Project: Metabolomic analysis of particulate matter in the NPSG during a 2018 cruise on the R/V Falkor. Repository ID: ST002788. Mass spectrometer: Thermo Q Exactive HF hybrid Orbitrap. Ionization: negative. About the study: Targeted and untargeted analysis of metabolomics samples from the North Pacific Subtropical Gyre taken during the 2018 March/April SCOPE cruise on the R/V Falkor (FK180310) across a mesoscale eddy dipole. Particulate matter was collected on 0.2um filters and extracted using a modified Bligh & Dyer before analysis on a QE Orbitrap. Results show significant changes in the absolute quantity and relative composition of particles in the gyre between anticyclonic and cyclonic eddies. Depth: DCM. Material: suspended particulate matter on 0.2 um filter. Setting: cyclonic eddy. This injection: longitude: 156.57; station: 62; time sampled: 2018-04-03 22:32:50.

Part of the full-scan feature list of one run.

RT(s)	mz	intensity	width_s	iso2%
1208	137.035	3.9e5	11	-
1208	556.806	3.8e5	11	-
1208	147.067	3.7e5	15	-
1208	99.019	3.5e5	5	-
1208	119.024	3.4e5	12	-
1208	187.062	3.3e5	12	-
1208	173.046	3.2e5	8	-
1208	186.078	3.1e5	12	-
1208	177.077	2.9e5	17	-
1208	111.019	2.5e5	14	-
1208	243.919	2.3e5	12	-
1208	115.075	2.3e5	17	-
1208	108.056	2.2e5	9	-
1208	716.789	2.2e5	9	-
1208	114.018	2.0e5	6	-
1208	60.975	1.9e5	23	-
1208	71.982	1.8e5	6	-
1208	118.951	1.5e5	4	-
1208	87.044	1.4e5	8	-
1209	352.868	4.3e5	10	-
1209	458.831	3.8e5	23	-
1209	472.809	2.8e5	38	-
1209	648.768	2.4e5	16	-
1209	200.941	1.8e5	20	-
1210	630.771	2.7e5	40	-
1211	311.881	2.9e5	62	-
1211	485.854	2.8e5	20	-
1211	754.731	2.2e5	14	-
1211	288.896	4.2e5	31	-
1211	366.844	3.4e5	19	-
1211	431.869	2.3e5	10	-
1212	595.785	3.1e5	33	-
1212	610.824	2.0e5	8	-
1212	225.968	1.8e5	8	-
1213	61.027	3.0e5	23	-
1214	383.857	3.1e5	19	-
1215	701.750	4.4e5	30	-
1215	800.728	3.6e5	11	-
1215	60.957	3.3e5	66	-
1215	538.781	2.5e5	16	-
1215	576.801	2.1e5	8	-
1215	61.036	1.9e5	9	-
1216	548.828	4.6e5	4	-
1216	206.911	3.7e5	43	-
1216	442.851	3.4e5	58	-
1216	343.897	3.2e5	6	-
1216	60.947	2.8e5	50	-
1216	95.985	2.7e5	48	-
1216	524.805	2.5e5	34	-
1216	139.974	2.4e5	54	-
1216	378.865	2.3e5	8	-
1216	699.773	2.1e5	11	-
1217	61.008	2.2e5	17	-
1217	81.014	2.2e5	16	-
1218	417.843	3.5e5	43	-
1218	842.700	3.0e5	16	-
1218	272.901	2.5e5	19	-
1218	93.033	2.3e5	8	-
1218	704.109	1.9e5	8	-
1218	486.855	1.7e5	6	-
1218	310.935	1.3e5	4	-
1219	284.898	4.2e5	52	-
1219	450.842	5.1e5	10	-
1219	681.754	4.4e5	25	-
1219	588.798	3.2e5	15	-
1219	61.027	2.9e5	23	-
1219	800.229	2.5e5	7	-
1220	337.390	1.8e5	12	-
1220	463.350	1.7e5	11	-
1221	376.371	5.5e5	40	-
1221	342.883	4.2e5	11	-
1221	185.971	3.2e5	82	-
1221	670.762	2.9e5	19	-
1221	705.798	2.7e5	6	-
1221	207.953	2.7e5	60	-
1221	314.918	2.2e5	11	-
1222	246.904	4.6e5	39	-
1222	719.431	3.6e5	13	-
1222	432.816	2.9e5	40	-
1222	727.782	2.6e5	6	-
1223	548.818	6.0e5	17	-
1223	245.909	2.2e5	25	-
1223	708.271	2.1e5	12	-
1223	72.968	1.8e5	28	-
1224	363.860	3.2e5	38	-
1224	369.386	2.9e5	13	-
1224	270.942	2.3e5	29	-
1224	856.673	1.8e5	11	-
1224	387.878	1.8e5	10	-
1224	496.836	1.7e5	8	-
1224	76.969	1.6e5	6	-
1224	410.867	1.5e5	8	-
1225	668.764	5.5e5	47	-
1225	702.098	2.8e5	16	-
1225	150.030	2.2e5	12	-
1225	115.075	1.4e5	4	-
1226	417.857	3.5e5	30	-
1226	227.312	3.2e5	8	-
1226	149.046	2.9e5	13	-
1226	610.824	2.8e5	11	-
1226	545.820	2.6e5	22	-
1226	383.856	2.4e5	9	-
1226	180.932	1.8e5	6	-
1227	356.375	6.1e5	22	-
1227	462.868	2.1e5	18	-
1227	349.884	1.7e5	9	-
1227	787.718	3.4e5	42	-
1227	524.829	2.4e5	30	-
1227	156.954	2.2e5	11	-
1227	241.921	1.4e5	8	-
1228	629.775	3.3e5	40	-
1229	304.404	1.8e5	13	-
1230	575.788	3.6e5	28	-
1230	457.838	3.0e5	43	-
1230	822.755	2.2e5	7	-
1231	810.730	2.7e5	27	-
1231	717.445	2.3e5	9	-
1231	61.036	2.3e5	9	-
1231	610.791	1.5e5	5	-
1231	96.959	1.5e5	6	-
1232	667.286	3.3e5	14	-
1232	75.008	2.9e5	19	-
1232	99.019	2.7e5	23	-
1232	113.035	2.6e5	14	-
1232	800.230	2.4e5	12	-
1232	507.334	2.0e5	19	-
1233	81.045	5.5e5	7	-
1233	568.304	3.4e5	38	-
1233	80.916	2.4e5	4	-
1233	146.071	2.3e5	10	-
1233	261.918	1.9e5	7	-
1233	410.368	1.6e5	7	-
1234	515.831	5.4e5	41	-
1234	602.306	5.0e5	13	-
1234	135.944	4.0e5	20	-
1234	780.734	3.9e5	18	-
1234	60.957	2.5e5	19	-
1235	60.967	6.6e5	8	-
1235	503.825	2.5e5	13	-
1235	91.021	1.8e5	25	-
1235	130.040	5.8e5	7	-
1235	431.868	4.1e5	4	-
1235	648.767	3.0e5	13	-
1235	653.793	2.8e5	26	-
1235	442.850	2.8e5	12	-
1235	93.033	2.3e5	12	-
1235	761.254	1.7e5	4	-
1235	61.009	1.7e5	6	-
1236	108.019	6.5e5	7	-
1236	175.062	5.3e5	4	-
1236	121.040	5.3e5	4	-
1236	118.040	5.3e5	9	-
1236	727.782	4.5e5	9	-
1236	125.034	4.1e5	10	-
1236	137.035	4.1e5	7	-
1236	177.077	4.1e5	11	-
1236	146.035	3.6e5	16	-
1236	189.078	3.4e5	21	-
1236	161.046	3.4e5	7	-
1236	138.066	3.3e5	19	-
1236	186.078	2.6e5	4	-
1236	114.018	2.4e5	10	-
1236	119.024	2.3e5	15	-
1236	74.961	2.1e5	11	-
1236	81.990	1.8e5	13	-
1236	73.028	1.7e5	7	-
1237	389.872	5.8e5	11	-
1237	564.797	3.5e5	45	-
1237	313.918	3.3e5	55	-
1237	805.737	3.1e5	9	-
1237	392.856	3.0e5	18	-
1237	61.027	2.8e5	19	-
1237	273.925	2.5e5	31	-
1237	486.855	2.2e5	16	-
1237	60.975	2.1e5	5	-
1238	674.770	6.3e5	18	-
1238	514.820	5.0e5	13	-
1238	606.788	3.1e5	32	-
1238	115.075	2.4e5	24	-
1238	705.799	2.3e5	10	-
1238	652.817	2.1e5	37	-
1238	663.776	1.7e5	7	-
1239	782.076	2.1e5	23	-
1240	376.907	2.1e5	23	-
1241	394.851	2.2e5	19	-
1241	484.832	1.6e5	4	-
1242	780.733	2.7e5	8	-
1242	595.784	2.2e5	4	-
1242	800.729	3.6e5	28	-
1242	82.974	3.0e5	10	-
1242	286.923	2.1e5	8	-
1243	609.791	6.7e5	28	-
1243	462.850	6.2e5	6	-
1243	727.752	4.6e5	33	-
1243	568.810	4.2e5	43	-
1243	343.897	3.4e5	35	-
1243	895.370	2.2e5	7	-
1244	768.739	4.8e5	64	-
1244	60.957	3.3e5	59	-
1244	115.039	1.8e5	10	-
1244	140.965	1.4e5	7	-
1245	610.824	4.3e5	7	-
1245	789.780	2.5e5	12	-
1245	237.932	2.1e5	6	-
1245	387.879	2.1e5	4	-
1245	416.899	1.6e5	9	-
1246	61.017	6.0e5	9	-
1246	701.751	2.5e5	11	-
1246	60.974	1.8e5	18	-
1247	219.175	3.8e5	10	-
1247	694.806	2.8e5	10	-
1247	697.441	2.4e5	11	-
1248	123.970	5.7e5	45	-
1248	418.867	2.7e5	28	-
1248	717.447	2.5e5	8	-
1248	795.405	2.5e5	8	-
1248	311.891	2.3e5	5	-
1249	190.943	6.1e5	109	-
1249	315.402	5.5e5	54	-
1249	768.084	4.5e5	4	-
1249	676.112	3.7e5	4	-
1249	335.398	3.5e5	46	-
1249	750.764	2.8e5	5	-
1249	800.773	2.7e5	11	-
1249	800.230	2.2e5	9	-
1249	737.752	1.9e5	4	-
1250	821.721	4.2e5	4	-
1250	702.792	3.2e5	24	-
1250	352.868	3.2e5	14	-
1250	114.935	3.1e5	33	-
1250	168.961	2.5e5	84	-
1250	61.010	2.3e5	6	-
1250	257.930	2.3e5	6	-
1250	588.300	3.7e5	41	-
1250	95.985	2.0e5	8	-
1251	120.056	6.1e5	9	-
1251	125.035	3.3e5	11	-
1251	93.033	2.8e5	5	-
1252	747.789	3.4e5	31	-
1252	591.316	2.4e5	12	-
1253	175.062	6.8e5	7	-
1253	130.040	6.3e5	11	-
1253	159.067	6.0e5	8	-
1253	149.046	5.8e5	7	-
1253	171.067	5.6e5	8	-
1253	124.971	4.7e5	47	-
1253	202.073	3.9e5	18	-
1253	160.051	3.9e5	4	-
1253	137.035	3.6e5	5	-
1253	138.066	3.6e5	8	-
1253	187.062	3.5e5	6	-
1253	189.078	3.4e5	4	-
1253	177.077	3.1e5	8	-
1253	237.932	2.9e5	7	-
1253	116.024	2.9e5	8	-
1253	140.046	2.9e5	9	-
1253	216.089	2.8e5	6	-
1253	113.035	2.7e5	5	-
1253	119.024	2.5e5	8	-
1254	462.869	5.7e5	6	-
1254	110.035	4.8e5	10	-
1254	641.282	3.6e5	23	-
1254	652.817	3.4e5	35	-
1254	61.027	2.6e5	31	-
1254	99.019	2.3e5	11	-
1254	283.912	1.9e5	8	-
1254	225.968	1.9e5	11	-
1255	376.907	2.7e5	9	-
1256	830.050	5.0e5	15	-
1256	349.884	3.2e5	6	-
1256	760.092	3.2e5	12	-
1256	243.919	2.7e5	35	-
1256	602.806	2.4e5	8	-
1256	99.005	1.9e5	7	-
1256	788.734	1.9e5	7	-
1257	291.895	3.4e5	13	-
1257	133.040	2.8e5	9	-
1257	94.003	1.7e5	9	-
1257	682.126	3.0e5	19	-
1257	898.206	2.5e5	11	-
1257	387.879	2.0e5	9	-
1258	648.454	3.6e5	6	-
1258	261.918	3.1e5	8	-
1258	241.922	2.7e5	6	-
1258	95.985	1.7e5	5	-
1259	527.831	4.3e5	7	-
1259	757.749	4.1e5	22	-
1259	803.404	2.8e5	4	-
1259	716.756	2.6e5	9	-
1260	568.834	6.7e5	26	-
1260	825.059	6.6e5	5	-
1260	694.265	4.4e5	42	-
1260	885.694	4.2e5	6	-
1260	82.974	2.5e5	13	-
1260	545.820	1.8e5	9	-
1261	376.869	4.8e5	36	-
1261	822.754	4.7e5	42	-
1261	648.788	2.3e5	9	-
1261	257.930	1.9e5	8	-
1262	162.066	4.6e5	16	-
1262	697.441	4.6e5	16	-
1262	227.312	3.7e5	11	-
1262	150.030	3.2e5	11	-
1262	161.046	2.9e5	40	-
1262	206.911	1.8e5	16	-
1263	873.713	3.8e5	9	-
1264	780.232	3.9e5	45	-
1264	61.017	2.9e5	11	-
1264	180.957	1.9e5	9	-
1265	81.014	2.1e5	18	-
1265	66.009	6.3e5	18	-
1265	108.019	3.7e5	5	-
1265	146.035	2.5e5	16	-
1266	125.034	3.4e5	5	-
1266	114.935	2.7e5	12	-
1266	164.046	2.1e5	6	-
1266	230.929	2.1e5	7	-
1266	115.075	2.0e5	11	-
1266	253.927	2.0e5	10	-
1267	663.807	6.4e5	26	-
1267	757.749	4.4e5	6	-
1267	146.979	4.3e5	43	-
1267	773.248	3.1e5	19	-
1267	376.907	2.4e5	8	-
1268	830.051	6.7e5	4	-
1268	739.428	5.3e5	10	-
1268	705.799	4.8e5	25	-
1268	750.263	4.3e5	10	-
1268	747.248	4.3e5	27	-
1268	774.749	4.0e5	4	-
1268	694.806	3.9e5	11	-
1268	61.036	2.3e5	4	-
1268	99.005	2.0e5	9	-
1269	717.447	5.0e5	8	-
1269	830.732	3.6e5	6	-
1269	697.282	2.5e5	23	-
1269	387.879	2.5e5	9	-
1269	139.974	2.1e5	19	-
1270	60.869	6.3e5	11	-
1270	167.960	5.8e5	33	-
1270	431.868	5.1e5	16	-
1270	788.088	3.5e5	17	-
1271	381.880	5.6e5	18	-
1271	315.902	4.8e5	18	-
1271	561.319	3.8e5	20	-
1271	186.971	2.0e5	10	-
1272	593.809	5.5e5	15	-
1272	782.076	4.7e5	13	-
1272	738.115	4.0e5	12	-
1272	270.942	3.8e5	26	-
1272	246.904	3.0e5	7	-
1272	379.918	2.2e5	18	-
1272	227.309	4.4e5	87	-
1272	246.942	4.1e5	56	-
1272	708.272	3.9e5	15	-
1273	768.083	5.5e5	34	-
1273	676.111	5.1e5	16	-
1273	811.763	3.8e5	11	-
1273	626.128	3.7e5	15	-
1273	60.947	2.5e5	11	-
1274	574.820	6.1e5	36	-
1274	711.433	5.9e5	14	-
1274	508.850	5.1e5	12	-
1274	760.092	4.8e5	10	-
1274	761.254	4.2e5	47	-
1274	204.970	3.5e5	66	-
1275	684.109	6.7e5	27	-
1275	621.788	5.4e5	18	-
1275	833.745	4.8e5	25	-
1275	107.043	3.9e5	20	-
1275	81.990	3.8e5	27	-
1275	816.082	3.5e5	11	-
1275	119.024	3.4e5	18	-
1275	720.268	3.4e5	18	-
1275	202.073	3.4e5	16	-
1275	339.925	3.1e5	26	-
1275	773.074	2.7e5	15	-
1275	177.078	2.4e5	7	-
1275	127.995	2.4e5	13	-
1275	112.984	2.1e5	25	-
1275	73.028	1.6e5	9	-
1276	710.113	4.6e5	15	-
1276	293.920	4.0e5	44	-
1276	814.236	3.8e5	16	-
1276	288.964	3.7e5	24	-
1276	310.935	3.7e5	24	-
1276	653.794	3.6e5	40	-
1276	651.784	3.5e5	20	-
1276	418.898	3.2e5	19	-
1276	187.062	2.3e5	6	-
1276	470.839	2.2e5	6	-
1278	752.760	5.9e5	23	-
1278	150.066	5.8e5	18	-
1278	82.040	5.6e5	11	-
1278	97.039	5.1e5	9	-
1278	674.769	5.0e5	26	-
1278	111.055	4.5e5	20	-
1278	682.123	4.2e5	10	-
1278	149.046	4.2e5	16	-
1278	702.793	3.9e5	16	-
